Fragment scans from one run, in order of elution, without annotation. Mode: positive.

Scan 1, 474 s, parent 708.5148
* (439.196,0.149)
* (495.264,0.853)
* (496.264,0.234)
* (551.326,1.000)
* (552.331,0.398)
* (553.337,0.096)
* (607.391,0.899)
* (608.394,0.411)
* (609.401,0.067)
* (663.451,0.555)
* (664.457,0.353)
* (665.462,0.106)
* (706.577,0.157)
* (708.514,0.061)

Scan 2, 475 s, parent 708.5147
* (439.195,0.181)
* (440.205,0.062)
* (495.264,1.000)
* (496.262,0.223)
* (551.327,0.944)
* (552.330,0.436)
* (607.391,0.889)
* (608.395,0.458)
* (609.401,0.110)
* (663.453,0.700)
* (664.461,0.309)
* (665.463,0.096)
* (705.638,0.050)
* (706.576,0.114)

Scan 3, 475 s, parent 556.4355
* (114.026,0.046)
* (128.045,0.926)
* (129.048,0.089)
* (165.069,1.000)
* (166.073,0.113)
* (223.044,0.041)
* (283.253,0.054)
* (346.308,0.044)
* (553.475,0.057)

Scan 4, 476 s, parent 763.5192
* (101.042,1.000)
* (102.045,0.042)
* (102.097,0.056)
* (147.092,0.045)
* (760.618,0.067)
* (760.752,0.079)
* (761.540,0.044)
* (761.705,0.054)

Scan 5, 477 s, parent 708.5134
* (439.199,0.184)
* (495.262,0.833)
* (496.267,0.310)
* (497.271,0.059)
* (551.328,1.000)
* (552.330,0.388)
* (553.336,0.072)
* (607.392,0.901)
* (608.393,0.371)
* (609.393,0.096)
* (663.455,0.765)
* (664.457,0.427)
* (665.463,0.090)
* (706.574,0.178)

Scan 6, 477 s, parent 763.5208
* (101.042,1.000)
* (102.046,0.087)
* (589.475,0.068)
* (760.593,0.052)
* (760.765,0.048)
* (761.583,0.082)

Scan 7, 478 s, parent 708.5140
* (439.197,0.167)
* (495.264,0.920)
* (496.268,0.284)
* (497.270,0.073)
* (551.325,1.000)
* (552.332,0.370)
* (553.333,0.080)
* (607.390,0.828)
* (608.393,0.368)
* (609.403,0.078)
* (663.454,0.684)
* (664.458,0.345)
* (665.459,0.082)
* (706.574,0.096)

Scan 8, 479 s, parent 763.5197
* (101.042,1.000)
* (589.481,0.053)
* (760.598,0.049)

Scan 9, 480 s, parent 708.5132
* (439.200,0.166)
* (440.199,0.042)
* (495.263,0.987)
* (496.265,0.298)
* (551.326,1.000)
* (552.330,0.370)
* (553.333,0.097)
* (607.390,0.977)
* (608.395,0.425)
* (609.399,0.111)
* (663.454,0.686)
* (664.458,0.398)
* (665.463,0.066)
* (706.584,0.069)

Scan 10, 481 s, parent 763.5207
* (101.042,1.000)
* (102.045,0.085)
* (102.099,0.059)
* (589.483,0.070)
* (761.609,0.055)

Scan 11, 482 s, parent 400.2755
* (206.099,0.053)
* (400.275,1.000)

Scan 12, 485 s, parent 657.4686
* (400.291,0.160)
* (402.287,0.069)
* (588.403,0.049)
* (589.479,1.000)
* (590.484,0.353)
* (591.487,0.063)
* (624.379,0.355)
* (625.377,0.085)
* (626.375,0.065)
* (654.519,0.111)
* (655.540,0.101)

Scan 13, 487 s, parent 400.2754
* (195.079,0.024)
* (206.094,0.028)
* (400.275,1.000)

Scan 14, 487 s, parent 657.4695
* (360.251,0.068)
* (400.288,0.112)
* (402.285,0.072)
* (588.407,0.084)
* (589.480,1.000)
* (590.481,0.488)
* (591.488,0.056)
* (624.375,0.328)
* (625.379,0.090)
* (626.373,0.102)
* (654.535,0.158)
* (654.658,0.055)
* (655.476,0.063)
* (655.526,0.131)

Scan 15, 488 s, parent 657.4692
* (224.147,0.055)
* (360.241,0.088)
* (400.289,0.141)
* (401.290,0.058)
* (402.291,0.103)
* (589.479,1.000)
* (590.481,0.360)
* (591.482,0.084)
* (624.377,0.240)
* (625.377,0.075)
* (626.376,0.083)
* (654.526,0.116)
* (654.660,0.071)
* (655.529,0.146)

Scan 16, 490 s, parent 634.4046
* (210.130,0.057)
* (224.149,0.081)
* (225.058,0.207)
* (239.074,0.395)
* (240.072,0.045)
* (246.131,0.056)
* (352.164,0.126)
* (366.181,0.352)
* (367.185,0.083)
* (479.267,0.203)
* (480.272,0.070)
* (563.462,0.038)
* (631.521,0.054)
* (634.405,1.000)

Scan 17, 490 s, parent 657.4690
* (360.241,0.102)
* (400.289,0.061)
* (588.391,0.047)
* (589.479,1.000)
* (590.484,0.487)
* (591.491,0.093)
* (624.376,0.217)
* (626.375,0.083)
* (654.529,0.065)
* (654.658,0.073)
* (655.532,0.215)

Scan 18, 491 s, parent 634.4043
* (210.132,0.060)
* (224.150,0.054)
* (225.057,0.133)
* (239.073,0.369)
* (240.079,0.036)
* (246.134,0.032)
* (352.166,0.156)
* (353.169,0.049)
* (366.180,0.312)
* (367.183,0.057)
* (479.269,0.273)
* (480.269,0.070)
* (631.517,0.047)
* (634.405,1.000)

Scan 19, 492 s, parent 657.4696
* (90.946,0.055)
* (224.152,0.089)
* (360.242,0.062)
* (400.284,0.059)
* (402.283,0.073)
* (589.478,1.000)
* (590.481,0.478)
* (624.376,0.247)
* (626.378,0.092)
* (654.437,0.062)
* (654.530,0.100)
* (654.668,0.067)
* (655.530,0.329)
* (655.660,0.088)

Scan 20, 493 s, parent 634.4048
* (124.994,0.038)
* (210.131,0.109)
* (224.147,0.091)
* (225.057,0.169)
* (239.074,0.334)
* (240.077,0.081)
* (246.132,0.046)
* (352.167,0.207)
* (366.180,0.349)
* (367.186,0.078)
* (377.231,0.036)
* (479.268,0.248)
* (480.269,0.063)
* (634.405,1.000)

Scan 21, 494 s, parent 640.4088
* (363.207,0.124)
* (568.453,0.052)
* (604.432,1.000)
* (605.433,0.364)
* (606.430,0.323)
* (607.430,0.098)
* (638.530,0.043)
* (640.409,0.434)

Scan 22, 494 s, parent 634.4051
* (210.128,0.062)
* (224.147,0.113)
* (225.057,0.251)
* (239.074,0.455)
* (240.076,0.071)
* (246.132,0.043)
* (352.164,0.205)
* (353.165,0.039)
* (355.252,0.039)
* (366.179,0.310)
* (367.187,0.091)
* (479.267,0.277)
* (480.270,0.096)
* (634.403,1.000)

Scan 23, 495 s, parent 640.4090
* (363.205,0.155)
* (568.451,0.053)
* (604.431,1.000)
* (605.433,0.324)
* (606.430,0.291)
* (607.433,0.118)
* (640.409,0.425)

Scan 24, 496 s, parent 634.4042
* (156.116,0.042)
* (210.130,0.064)
* (224.148,0.102)
* (225.056,0.225)
* (226.059,0.039)
* (239.073,0.382)
* (240.077,0.061)
* (352.165,0.186)
* (353.166,0.048)
* (366.181,0.370)
* (367.184,0.107)
* (479.269,0.230)
* (480.271,0.042)
* (634.403,1.000)

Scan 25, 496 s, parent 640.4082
* (363.204,0.084)
* (568.454,0.040)
* (604.431,1.000)
* (605.434,0.370)
* (606.430,0.343)
* (607.436,0.098)
* (640.410,0.396)

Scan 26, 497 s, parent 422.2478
* (114.100,1.000)
* (115.101,0.055)
* (123.016,0.066)
* (160.111,0.055)
* (179.083,0.064)
* (237.097,0.047)
* (363.170,0.047)
* (378.294,0.055)
* (419.272,0.058)
* (420.316,0.049)
* (422.249,0.237)

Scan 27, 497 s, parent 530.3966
* (105.041,0.835)
* (106.044,0.107)
* (211.077,0.049)
* (334.168,0.275)
* (335.173,0.090)
* (390.253,0.040)
* (527.441,0.053)
* (528.442,0.050)
* (530.395,1.000)

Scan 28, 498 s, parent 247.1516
* (107.031,0.049)
* (124.060,1.000)
* (125.063,0.071)
* (148.062,0.166)
* (165.092,0.105)
* (189.092,0.040)

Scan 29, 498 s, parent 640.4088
* (604.431,1.000)
* (605.436,0.367)
* (606.431,0.329)
* (607.439,0.076)
* (640.407,0.354)

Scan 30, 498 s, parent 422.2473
* (114.100,1.000)
* (115.104,0.108)
* (121.037,0.056)
* (123.014,0.057)
* (160.113,0.062)
* (177.068,0.058)
* (184.115,0.076)
* (277.131,0.072)
* (293.122,0.055)
* (323.220,0.057)
* (363.204,0.065)
* (419.265,0.057)
* (422.247,0.284)

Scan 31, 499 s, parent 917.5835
* (551.263,1.000)
* (552.268,0.504)
* (553.276,0.153)
* (579.261,0.089)
* (591.256,0.113)
* (607.263,0.055)
* (638.276,0.046)
* (639.281,0.447)
* (640.286,0.191)
* (641.300,0.075)
* (677.299,0.049)
* (830.577,0.090)
* (831.570,0.094)
* (917.585,0.594)

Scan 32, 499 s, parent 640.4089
* (568.452,0.045)
* (604.431,1.000)
* (605.432,0.489)
* (606.429,0.399)
* (607.430,0.106)
* (640.408,0.490)

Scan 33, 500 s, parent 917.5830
* (551.263,1.000)
* (552.266,0.492)
* (553.274,0.121)
* (579.264,0.050)
* (591.260,0.080)
* (607.258,0.054)
* (637.297,0.043)
* (638.271,0.073)
* (639.283,0.530)
* (640.283,0.165)
* (677.299,0.076)
* (830.566,0.130)
* (831.583,0.043)
* (917.582,0.543)

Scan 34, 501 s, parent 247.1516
* (107.032,0.068)
* (124.060,1.000)
* (125.065,0.044)
* (148.063,0.266)
* (165.091,0.118)
* (189.094,0.059)

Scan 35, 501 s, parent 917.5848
* (551.263,1.000)
* (552.267,0.578)
* (553.272,0.155)
* (579.264,0.123)
* (580.271,0.053)
* (591.253,0.089)
* (592.265,0.052)
* (607.260,0.080)
* (638.274,0.056)
* (639.282,0.469)
* (640.282,0.251)
* (830.571,0.075)
* (915.600,0.050)
* (917.587,0.588)

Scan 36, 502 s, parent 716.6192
* (308.244,0.020)
* (374.258,0.049)
* (420.306,0.029)
* (434.277,0.022)
* (649.522,0.045)
* (713.488,0.016)
* (713.579,0.028)
* (713.701,0.018)
* (714.494,0.017)
* (714.607,0.046)
* (716.618,1.000)

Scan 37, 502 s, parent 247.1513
* (107.032,0.102)
* (124.061,1.000)
* (125.063,0.071)
* (148.063,0.180)
* (165.092,0.086)

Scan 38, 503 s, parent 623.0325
* (289.930,0.067)
* (331.943,0.091)
* (351.952,0.077)
* (393.963,0.151)
* (413.971,0.081)
* (415.968,0.129)
* (455.983,0.133)
* (475.989,0.153)
* (477.985,0.244)
* (540.003,0.752)
* (541.009,0.092)
* (558.015,0.294)
* (620.391,0.063)
* (623.031,1.000)

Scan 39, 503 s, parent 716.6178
* (308.247,0.029)
* (374.260,0.043)
* (375.271,0.012)
* (420.302,0.030)
* (599.528,0.017)
* (649.511,0.030)
* (650.518,0.014)
* (684.423,0.014)
* (713.354,0.018)
* (713.588,0.029)
* (713.649,0.042)
* (714.588,0.040)
* (714.690,0.017)
* (716.618,1.000)

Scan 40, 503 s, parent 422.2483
* (114.101,1.000)
* (115.099,0.053)
* (123.014,0.088)
* (146.958,0.063)
* (160.111,0.088)
* (420.312,0.056)
* (422.244,0.149)

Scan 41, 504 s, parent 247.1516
* (107.031,0.095)
* (124.061,1.000)
* (125.064,0.086)
* (148.064,0.215)
* (165.091,0.116)

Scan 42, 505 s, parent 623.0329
* (289.929,0.069)
* (331.943,0.088)
* (351.950,0.082)
* (393.963,0.149)
* (413.972,0.073)
* (415.965,0.109)
* (455.982,0.151)
* (457.978,0.068)
* (475.991,0.219)
* (477.984,0.378)
* (540.004,0.817)
* (541.005,0.086)
* (558.011,0.254)
* (623.031,1.000)

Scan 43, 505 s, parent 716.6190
* (209.063,0.010)
* (308.246,0.023)
* (374.255,0.040)
* (420.305,0.023)
* (634.408,0.010)
* (649.519,0.016)
* (650.528,0.022)
* (713.504,0.012)
* (713.590,0.018)
* (713.649,0.013)
* (714.565,0.027)
* (714.637,0.021)
* (714.711,0.013)
* (716.618,1.000)

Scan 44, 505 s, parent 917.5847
* (551.264,1.000)
* (552.271,0.786)
* (553.270,0.172)
* (554.281,0.054)
* (579.258,0.100)
* (591.252,0.100)
* (607.253,0.096)
* (639.282,0.425)
* (640.284,0.246)
* (830.581,0.139)
* (831.581,0.049)
* (886.549,0.057)
* (915.620,0.046)
* (917.585,0.677)

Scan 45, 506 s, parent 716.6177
* (123.019,0.007)
* (308.247,0.025)
* (374.260,0.025)
* (420.306,0.024)
* (649.514,0.017)
* (713.578,0.021)
* (714.603,0.016)
* (714.651,0.012)
* (714.720,0.007)
* (716.618,1.000)

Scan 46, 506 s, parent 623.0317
* (331.945,0.130)
* (351.952,0.066)
* (393.964,0.193)
* (413.968,0.149)
* (415.965,0.144)
* (455.983,0.161)
* (457.981,0.083)
* (475.989,0.226)
* (477.985,0.342)
* (478.989,0.066)
* (540.004,0.879)
* (541.004,0.115)
* (558.015,0.343)
* (623.032,1.000)

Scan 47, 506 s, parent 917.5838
* (551.267,1.000)
* (552.269,0.630)
* (553.277,0.277)
* (579.261,0.046)
* (580.264,0.064)
* (591.263,0.074)
* (607.255,0.057)
* (639.283,0.662)
* (640.287,0.257)
* (641.301,0.069)
* (830.580,0.189)
* (831.580,0.045)
* (886.567,0.054)
* (917.585,0.619)

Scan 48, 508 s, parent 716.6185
* (308.248,0.013)
* (374.259,0.038)
* (375.266,0.009)
* (420.301,0.017)
* (627.610,0.007)
* (649.516,0.012)
* (650.524,0.007)
* (713.384,0.006)
* (713.570,0.007)
* (713.624,0.009)
* (714.596,0.008)
* (716.618,1.000)

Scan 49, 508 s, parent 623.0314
* (289.929,0.051)
* (331.944,0.129)
* (351.950,0.051)
* (393.964,0.180)
* (413.970,0.122)
* (415.965,0.150)
* (455.981,0.182)
* (457.978,0.053)
* (475.988,0.195)
* (477.984,0.326)
* (540.002,0.871)
* (541.005,0.092)
* (558.016,0.333)
* (623.031,1.000)

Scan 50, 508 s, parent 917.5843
* (551.263,1.000)
* (552.267,0.555)
* (553.273,0.135)
* (565.248,0.044)
* (579.258,0.090)
* (606.245,0.046)
* (607.264,0.051)
* (638.265,0.055)
* (639.282,0.461)
* (640.282,0.164)
* (830.571,0.105)
* (831.575,0.043)
* (886.561,0.065)
* (917.585,0.520)

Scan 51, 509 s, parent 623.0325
* (331.943,0.099)
* (351.950,0.073)
* (393.964,0.203)
* (413.970,0.118)
* (415.966,0.068)
* (455.984,0.168)
* (457.984,0.048)
* (475.989,0.178)
* (477.986,0.346)
* (540.004,0.831)
* (541.003,0.122)
* (558.015,0.237)
* (620.389,0.056)
* (623.031,1.000)

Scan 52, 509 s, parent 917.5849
* (551.264,1.000)
* (552.269,0.414)
* (553.268,0.171)
* (579.256,0.056)
* (607.257,0.049)
* (638.273,0.069)
* (639.282,0.451)
* (640.284,0.195)
* (641.290,0.075)
* (830.575,0.080)
* (885.561,0.048)
* (915.609,0.046)
* (917.585,0.680)

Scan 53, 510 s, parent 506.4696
* (105.041,0.019)
* (322.244,0.021)
* (434.374,0.130)
* (435.375,0.021)
* (445.359,0.014)
* (503.335,0.021)
* (506.469,1.000)

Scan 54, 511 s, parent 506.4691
* (322.240,0.019)
* (364.286,0.018)
* (383.281,0.014)
* (434.372,0.123)
* (435.373,0.038)
* (437.180,0.030)
* (503.303,0.016)
* (503.362,0.017)
* (504.369,0.017)
* (504.439,0.017)
* (506.470,1.000)

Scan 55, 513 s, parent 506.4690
* (322.246,0.024)
* (434.373,0.154)
* (435.372,0.075)
* (437.187,0.026)
* (504.342,0.020)
* (504.450,0.056)
* (506.469,1.000)

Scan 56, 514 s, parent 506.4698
* (105.040,0.027)
* (123.013,0.033)
* (434.328,0.019)
* (434.373,0.151)
* (435.373,0.034)
* (437.182,0.024)
* (504.461,0.033)
* (506.470,1.000)

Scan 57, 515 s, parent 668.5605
* (105.041,0.053)
* (134.072,0.067)
* (164.087,0.078)
* (283.256,0.041)
* (311.283,0.081)
* (374.257,0.246)
* (414.368,0.390)
* (415.375,0.073)
* (432.377,0.248)
* (433.384,0.043)
* (650.580,0.064)
* (665.546,0.076)
* (666.547,0.048)
* (668.560,1.000)

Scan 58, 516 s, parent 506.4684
* (123.014,0.054)
* (209.060,0.054)
* (223.078,0.071)
* (277.162,0.070)
* (279.143,0.054)
* (434.374,0.159)
* (437.182,0.144)
* (438.202,0.057)
* (504.457,0.120)
* (506.470,1.000)

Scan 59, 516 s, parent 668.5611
* (134.070,0.071)
* (164.084,0.084)
* (283.251,0.052)
* (311.286,0.084)
* (374.257,0.204)
* (375.260,0.073)
* (414.367,0.369)
* (415.372,0.120)
* (432.378,0.373)
* (433.382,0.070)
* (650.590,0.139)
* (651.585,0.070)
* (666.530,0.051)
* (668.559,1.000)

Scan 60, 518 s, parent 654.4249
* (360.244,0.107)
* (382.157,0.041)
* (576.433,0.051)
* (582.469,0.079)
* (591.495,0.086)
* (618.448,1.000)
* (619.447,0.388)
* (620.448,0.448)
* (621.440,0.070)
* (651.550,0.054)
* (652.583,0.064)
* (654.424,0.542)

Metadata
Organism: Moorena bouillonii
MS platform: impact HD
Material: cyanobacterial biomass
Setting: Lakshadweep Islands
Shrimp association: shrimp
Extract: dichloromethane-methanol (2:1)
Latitude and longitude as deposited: 10.57 N, 72.63 E
Dataset: Moorena bouillonii extracts
MassIVE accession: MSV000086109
